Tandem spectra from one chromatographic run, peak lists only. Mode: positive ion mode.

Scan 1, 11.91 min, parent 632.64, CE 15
82.07|266
153.10|153
169.11|167
228.21|167
244.52|140
252.27|225
255.17|131
264.23|149
264.27|10000
265.26|133
265.28|796
267.29|122
282.28|207
282.29|460
283.28|270
296.40|491
297.91|360
312.59|194
323.50|171
368.39|426
377.97|149
410.68|135
497.25|171
545.28|257
614.63|302
615.63|218
615.64|228
632.64|1427

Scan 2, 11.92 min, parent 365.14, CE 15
66.07|797
95.09|987
102.07|987
109.08|717
109.10|2164
114.97|569
134.87|835
136.92|3606
138.06|1415
138.06|421
140.03|1898
140.08|1704
180.86|1747
200.04|873
226.88|1177
237.06|759
250.79|645
258.24|721
285.58|684
286.12|607
328.43|1594
336.46|2544
365.14|4817
365.14|10000
365.22|721
365.25|835

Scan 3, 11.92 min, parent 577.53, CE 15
69.07|229
79.06|561
81.07|724
81.07|438
95.09|345
97.10|275
121.10|332
135.12|561
184.01|423
192.04|1132
193.05|239
205.20|595
216.98|263
233.20|378
266.26|332
308.16|435
370.43|229
399.43|286
424.99|263
432.63|263
453.65|423
518.73|355
548.54|538
577.21|296
577.23|275
577.35|248
577.39|378
577.52|10000

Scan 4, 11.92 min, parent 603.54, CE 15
93.07|684
95.09|873
109.10|507
114.04|330
122.11|708
125.03|448
155.13|590
166.09|802
192.04|1036
192.05|624
210.06|460
223.06|342
238.12|354
264.07|3003
276.27|342
323.09|1475
325.13|342
341.09|1644
341.10|3657
342.10|492
362.23|590
495.28|767
523.64|401
559.57|944
587.34|555
596.53|1132
603.52|335
603.54|10000

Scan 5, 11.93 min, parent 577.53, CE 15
53.92|368
67.61|498
95.09|498
107.09|433
109.10|629
144.83|449
182.04|490
211.42|417
227.28|433
244.87|392
249.44|433
251.73|392
264.99|433
269.97|629
282.64|1936
283.86|384
292.96|768
402.70|531
409.78|498
455.31|417
457.31|564
479.21|498
518.23|392
527.72|408
538.54|425
560.14|621
572.76|801
577.53|10000

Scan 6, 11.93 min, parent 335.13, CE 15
71.22|4019
76.82|558
93.07|558
95.09|442
97.11|616
131.09|516
136.08|442
144.71|1538
166.60|577
174.03|3848
175.08|404
176.70|519
180.98|404
182.09|904
185.91|769
192.07|462
206.05|576
215.18|865
230.71|577
253.19|462
265.32|962
269.13|769
282.19|500
289.05|1385
292.65|10000
294.13|596
335.13|986
335.14|864

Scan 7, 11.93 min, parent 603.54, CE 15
81.07|1028
109.10|2294
114.04|3281
121.08|929
135.12|923
137.10|692
166.09|771
167.15|948
192.04|5337
192.39|909
222.06|929
263.49|672
263.66|751
264.07|2588
266.27|1462
285.73|1127
341.10|6440
343.09|1067
356.02|771
378.63|712
407.24|672
455.01|613
467.26|1779
509.30|652
529.50|613
572.60|1087
575.11|751
603.54|10000

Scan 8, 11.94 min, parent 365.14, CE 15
59.83|2131
81.07|1000
95.09|1218
114.98|652
127.06|609
128.99|1697
130.08|870
131.09|1128
134.10|826
144.10|957
164.11|2045
173.13|696
188.15|1087
196.89|1392
210.08|826
211.15|957
215.18|652
261.10|5522
265.85|696
295.21|1000
319.16|1131
323.20|1305
327.98|1087
332.99|957
347.20|913
365.14|10000
365.21|1000
365.25|826

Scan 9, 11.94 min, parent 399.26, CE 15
64.55|3269
83.09|3174
84.09|1887
119.09|1731
121.07|5190
129.00|3845
138.89|3364
141.00|1923
154.90|1827
156.98|1915
171.10|2693
182.07|1827
184.88|1635
196.93|3174
199.08|3943
243.13|1635
253.80|3462
253.96|2307
276.83|2404
283.18|1443
283.27|9038
299.16|3557
316.17|10000
381.30|1731
381.96|1731
383.71|2307
399.18|3462
399.29|2886

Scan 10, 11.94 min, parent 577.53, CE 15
79.06|567
85.10|555
102.87|363
109.99|193
121.10|396
123.12|315
184.72|623
189.77|544
193.05|329
196.89|476
237.08|295
238.12|317
265.25|317
266.26|1066
281.10|227
301.14|442
352.62|340
444.79|227
487.72|215
490.08|272
496.60|385
503.05|249
505.16|419
546.74|272
562.43|215
562.83|283
577.21|408
577.53|10000

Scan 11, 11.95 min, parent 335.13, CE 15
51.87|803
91.05|390
107.38|344
119.88|344
149.13|596
173.13|321
191.75|344
214.11|573
227.06|413
228.76|10000
228.83|459
231.07|757
237.83|848
309.13|344
318.11|2156
335.13|3035
335.14|993

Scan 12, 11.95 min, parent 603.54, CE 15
86.21|1220
93.06|763
93.07|937
107.05|698
109.10|763
124.08|1068
130.07|1111
131.07|654
135.12|2288
149.13|719
192.04|3137
243.12|1199
260.20|2136
262.05|959
264.06|5215
265.25|2484
323.08|741
323.09|673
341.09|4292
342.10|2659
365.21|698
366.96|1177
424.78|763
445.17|1177
517.44|698
525.08|1416
603.54|10000
603.55|3831

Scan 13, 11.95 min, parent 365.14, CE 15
92.06|1355
105.07|1229
123.09|1063
131.05|897
131.09|498
135.12|1528
145.68|631
158.69|1163
159.11|565
180.76|1528
182.06|1362
189.09|664
189.17|698
192.15|963
193.10|1096
199.12|864
203.51|498
227.11|565
242.08|565
263.14|864
273.15|897
273.26|598
319.18|731
365.11|1129
365.14|10000

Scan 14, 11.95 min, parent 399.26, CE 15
98.99|10000
120.08|2466
125.00|3047
140.04|3916
219.99|3047
225.09|4932
232.98|3772
270.20|2610
273.79|3772
283.27|3625
284.27|2900
296.29|2900
311.30|3335
321.21|2175
365.40|3772

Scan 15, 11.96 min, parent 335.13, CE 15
58.88|2583
72.95|6987
76.31|2446
87.53|4263
90.38|3354
100.39|2306
100.59|2585
102.35|3074
104.87|3005
109.52|4194
115.04|6777
140.79|4263
153.56|3914
154.83|5454
169.43|8389
171.22|5454
171.40|3774
181.47|4263
190.14|3567
192.05|2238
216.69|2656
222.96|2727
225.89|3215
244.41|2866
254.87|2306
280.38|10000
335.13|4463
335.13|8818

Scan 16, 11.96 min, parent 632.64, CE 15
50.24|291
81.07|364
105.07|218
171.14|241
175.16|207
238.14|190
252.27|235
252.27|671
264.27|10000
265.28|1750
266.28|266
280.76|252
282.28|1863
283.29|324
286.43|185
304.17|330
318.53|252
342.70|235
344.62|352
369.40|259
370.92|291
384.33|224
394.72|324
458.66|190
521.90|218
614.62|190
614.63|182
632.64|2781

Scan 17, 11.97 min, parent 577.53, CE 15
55.06|251
65.42|244
79.06|863
81.07|282
88.29|488
88.82|1726
95.08|555
95.09|317
101.06|319
105.07|356
114.04|469
159.12|432
191.18|272
194.32|469
224.07|263
247.46|385
264.07|282
265.26|368
266.26|319
270.04|253
379.56|253
403.07|375
432.16|1830
483.31|432
507.23|272
559.91|310
577.36|282
577.53|10000

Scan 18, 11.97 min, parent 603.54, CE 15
97.07|687
98.99|522
107.09|494
114.04|618
124.08|879
135.12|893
149.14|714
164.05|1511
191.18|742
192.04|2556
230.98|481
235.20|577
243.12|563
244.12|467
247.24|426
248.25|439
264.07|4753
264.08|728
294.78|508
323.08|444
341.10|3765
393.37|2170
428.88|439
442.78|701
556.09|522
565.34|563
593.45|508
603.54|10000

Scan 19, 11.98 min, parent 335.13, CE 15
81.07|1750
96.06|1273
105.03|1273
110.99|1432
118.88|3025
131.28|2864
134.87|1432
134.98|1816
144.12|1671
155.82|3423
169.91|2069
207.08|1114
211.12|1353
225.88|4934
253.05|1114
257.85|3025
291.24|2069
293.26|2944
304.09|1194
319.21|1353
335.12|2617
335.13|10000

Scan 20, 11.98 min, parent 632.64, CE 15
81.07|204
95.09|297
107.09|278
115.97|482
235.73|210
247.24|186
251.26|179
252.27|1587
252.28|792
253.27|260
264.27|10000
264.30|179
264.76|204
265.28|3186
282.28|1317
293.18|198
302.39|241
323.09|235
353.33|217
369.40|637
431.14|247
480.21|192
488.45|235
489.44|260
494.72|656
523.42|161
567.23|285
632.64|2301

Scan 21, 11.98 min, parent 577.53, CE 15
67.05|528
72.08|340
77.04|206
81.07|187
82.07|188
83.09|224
93.07|198
93.07|209
95.09|455
95.09|622
95.15|8682
95.19|349
121.10|295
122.03|179
203.06|259
220.18|429
228.21|188
265.25|374
265.26|253
266.26|241
305.74|206
317.04|197
352.27|313
418.70|241
443.23|215
522.83|1055
577.43|197
577.53|10000

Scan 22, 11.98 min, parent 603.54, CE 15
59.02|660
67.06|787
71.09|724
95.09|1292
121.10|809
166.09|693
192.04|3101
222.06|2683
247.25|819
264.07|3655
264.27|614
265.07|1433
265.26|1309
323.08|800
341.10|4915
342.10|1024
343.10|583
345.42|662
386.67|709
450.17|614
455.47|850
460.28|614
529.50|583
546.98|1087
568.59|1229
569.53|1071
603.28|914
603.54|10000

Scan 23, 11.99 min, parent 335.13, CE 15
58.74|4031
63.24|5000
88.58|3806
97.80|3135
117.99|5820
118.38|4478
118.90|6045
121.18|4180
127.30|3359
136.74|3208
151.53|3135
165.20|3135
170.69|3059
176.40|2986
191.10|3582
210.70|4553
237.77|3730
250.60|3135
258.36|3059
262.10|5596
265.25|2986
273.89|3208
294.92|10000
295.76|5298
297.27|3059
313.36|2986
335.13|7856
335.13|9434

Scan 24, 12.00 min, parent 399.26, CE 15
101.10|1348
113.57|2527
118.93|1145
131.09|1279
143.01|808
161.73|2426
177.97|875
188.59|10000
190.97|1078
199.08|779
209.13|1044
227.59|1044
242.80|741
243.17|1516
247.18|741
278.78|977
283.27|1516
288.12|1616
296.30|1853
306.09|1179
327.20|707
342.48|977
366.17|4480
368.23|3569
381.30|977
393.31|1011
397.17|943
399.20|1819

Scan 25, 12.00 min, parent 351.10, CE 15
56.90|1525
91.06|2795
117.08|2202
136.88|4153
159.91|1355
214.40|1864
228.10|3049
248.14|2288
249.14|1610
254.96|2118
255.99|2795
271.66|10000
307.25|2964
310.47|1440
334.15|2288
346.72|7710

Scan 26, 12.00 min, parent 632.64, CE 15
82.07|273
83.07|203
112.08|234
131.01|132
135.12|150
162.27|198
167.14|185
200.18|115
201.99|150
205.20|199
246.52|190
252.27|877
252.28|390
254.19|199
264.27|10000
265.27|997
266.28|463
268.31|137
282.28|388
282.28|1020
282.76|309
283.29|212
368.39|238
373.04|150
549.28|150
614.63|578
615.64|137
632.64|1472

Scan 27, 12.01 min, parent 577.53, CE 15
61.43|254
79.06|429
81.07|437
82.83|199
95.09|421
109.10|341
109.11|199
110.11|207
111.12|199
113.06|318
114.04|302
121.11|261
123.12|254
135.12|747
136.12|302
179.86|207
182.20|508
222.05|286
247.25|254
267.27|254
349.74|230
406.23|215
495.96|254
546.91|270
552.42|286
554.12|207
577.21|850
577.53|10000

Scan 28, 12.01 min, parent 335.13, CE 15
55.06|785
91.05|870
93.07|1068
105.98|1938
107.09|2810
120.87|910
121.10|633
166.08|791
170.58|2888
175.08|870
242.07|2216
251.18|1543
256.83|831
264.19|989
266.66|1068
306.09|1028
319.21|791
320.17|1108
335.13|10000

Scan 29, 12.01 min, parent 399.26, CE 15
57.07|3110
72.75|2333
81.25|10000
98.03|2629
98.33|3445
98.98|2839
119.09|2444
122.98|2444
133.00|2000
133.09|2333
143.02|8555
160.12|7329
163.04|2333
167.09|3665
172.91|2333
174.87|2111
199.07|4888
200.08|2778
225.09|2998
237.85|2111
243.10|3110
251.88|2333
283.27|4888
284.26|3999
299.16|3555
311.30|3223
335.27|2111
343.18|3110

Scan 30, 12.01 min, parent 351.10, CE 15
73.58|1333
97.08|1250
129.07|1293
137.00|690
189.18|10000
191.13|1293
200.25|1594
217.06|1379
239.80|2284
266.51|1422
274.87|1207
281.29|905
286.76|1466
306.12|2112
334.03|862
334.20|862
335.21|1164
335.26|1293
351.27|1250

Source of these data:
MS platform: Waters SYNAPT G2-S
